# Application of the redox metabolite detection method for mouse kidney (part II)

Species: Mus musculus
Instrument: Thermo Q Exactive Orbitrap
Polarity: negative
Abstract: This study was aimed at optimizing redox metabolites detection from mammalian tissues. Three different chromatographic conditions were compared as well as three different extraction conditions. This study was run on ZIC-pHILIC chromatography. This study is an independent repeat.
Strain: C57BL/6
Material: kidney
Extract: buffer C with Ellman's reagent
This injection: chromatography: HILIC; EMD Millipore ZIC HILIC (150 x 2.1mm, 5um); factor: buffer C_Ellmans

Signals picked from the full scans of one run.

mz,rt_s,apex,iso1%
378.073,558,2.8e5,-
80.965,558,2.5e5,-
382.063,558,1.6e5,-
573.032,558,1.5e5,-
254.034,558,1.4e5,-
337.078,558,1.4e5,-
232.946,558,1.3e5,-
305.051,558,1.3e5,-
390.036,558,1.3e5,-
282.251,558,1.2e5,-
73.569,559,5.6e5,-
164.000,559,3.4e5,-
912.135,559,2.5e5,-
334.075,559,1.7e5,-
511.097,559,1.6e5,-
171.103,559,1.5e5,-
241.144,559,1.5e5,-
396.999,559,1.4e5,-
521.034,559,1.4e5,-
224.083,559,1.4e5,-
305.135,559,1.3e5,-
321.014,559,1.3e5,-
364.089,559,1.1e5,-
273.000,559,1.0e5,-
665.070,559,9.5e4,-
131.046,561,1.0e6,-
188.056,561,8.9e5,-
121.041,561,3.0e5,-
265.020,561,2.4e5,-
283.264,561,1.6e5,-
460.080,561,1.4e5,-
994.187,561,1.4e5,-
239.060,561,1.0e5,-
261.073,561,9.8e4,-
536.030,561,9.4e4,-
309.019,561,9.0e4,-
632.175,561,8.0e4,-
379.069,562,8.1e5,18
337.998,562,3.0e5,4
372.087,562,2.4e5,-
